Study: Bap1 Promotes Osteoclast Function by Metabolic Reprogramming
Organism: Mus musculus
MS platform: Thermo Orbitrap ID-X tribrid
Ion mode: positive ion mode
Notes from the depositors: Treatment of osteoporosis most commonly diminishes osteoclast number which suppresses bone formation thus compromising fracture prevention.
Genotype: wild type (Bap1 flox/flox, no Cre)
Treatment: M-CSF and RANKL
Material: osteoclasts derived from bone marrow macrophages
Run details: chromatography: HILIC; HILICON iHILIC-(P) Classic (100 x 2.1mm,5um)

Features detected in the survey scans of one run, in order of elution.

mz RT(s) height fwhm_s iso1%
162.104 305 5.8e4 9 -
334.161 305 5.6e4 10 -
359.265 305 5.1e4 9 -
276.168 305 4.5e4 10 -
103.054 305 3.5e4 9 -
613.152 305 3.3e4 7 -
121.065 305 3.1e4 9 -
373.219 305 3.1e4 12 -
473.308 305 2.6e4 14 -
395.229 305 2.3e4 12 -
145.134 305 2.3e4 16 -
614.363 305 1.9e4 19 -
321.140 305 1.4e4 7 -
542.330 307 1.7e5 9 21
472.289 307 1.5e5 14 48
389.251 307 1.2e5 19 21
678.291 307 1.0e5 12 77
393.225 307 9.7e4 12 -
679.370 307 6.8e4 7 86
691.352 307 6.5e4 7 69
361.245 307 6.1e4 19 -
731.411 307 4.8e4 9 -
582.325 307 4.3e4 7 -
687.378 307 4.1e4 7 -
403.230 307 3.9e4 36 -
521.283 307 3.9e4 9 -
560.015 307 3.4e4 7 -
460.288 307 3.3e4 31 -
433.748 307 2.9e4 10 -
595.291 307 2.7e4 10 -
158.154 307 2.4e4 68 -
121.101 307 2.1e4 10 -
298.097 307 1.9e4 23 -
115.075 307 1.7e4 17 -
348.179 309 1.1e5 10 36
569.863 309 7.5e4 7 -
662.319 309 6.8e4 5 57
233.113 309 6.6e4 14 -
167.048 309 4.9e4 9 -
573.299 309 4.8e4 7 -
375.224 309 4.5e4 14 -
486.303 309 4.3e4 15 -
166.107 309 4.3e4 10 -
677.243 309 4.0e4 22 -
531.288 309 3.7e4 10 -
190.977 309 3.3e4 16 -
529.334 309 2.3e4 26 -
569.340 309 2.2e4 7 -
423.236 309 1.8e4 24 -
284.959 311 1.9e5 12 -
450.751 311 1.3e5 10 30
456.257 311 5.5e4 7 -
446.224 311 4.9e4 9 -
763.409 311 4.7e4 10 -
438.908 311 4.4e4 7 -
397.223 311 3.9e4 7 -
365.218 311 3.8e4 9 -
400.923 311 3.7e4 10 -
472.923 311 3.7e4 7 -
865.477 311 3.5e4 10 -
829.441 311 3.4e4 10 -
607.320 311 3.0e4 7 -
277.177 311 2.5e4 17 -
235.658 311 2.0e4 12 -
146.120 311 1.8e4 11 -
280.155 311 1.7e4 9 -
456.963 311 1.7e4 9 -
486.292 311 1.5e4 14 -
533.329 312 1.1e5 10 29
149.027 312 8.8e4 10 -
456.293 312 5.4e4 9 -
284.184 312 4.2e4 10 -
432.282 312 3.6e4 17 -
429.738 312 3.4e4 7 54
382.209 312 3.3e4 16 -
306.941 312 2.5e4 7 -
297.684 312 2.4e4 9 -
274.176 312 2.3e4 17 -
114.055 312 2.2e4 10 -
186.222 312 2.1e4 10 -
227.103 312 1.8e4 17 -
517.310 312 1.8e4 11 -
75.026 312 1.7e4 7 -
302.182 312 1.5e4 9 -
428.287 314 7.5e4 12 -
348.070 314 7.3e4 11 -
288.167 314 4.9e4 11 -
509.254 314 3.9e4 9 54
370.092 314 3.7e4 7 -
194.139 314 3.3e4 18 -
586.356 314 3.2e4 9 -
836.429 314 2.6e4 12 -
191.049 314 2.5e4 7 -
935.071 314 2.5e4 9 -
377.196 314 1.5e4 7 -
317.218 316 9.3e4 11 -
144.102 316 8.9e4 11 -
337.107 316 8.8e4 9 -
194.085 316 7.5e4 69 -
779.896 316 5.8e4 9 -
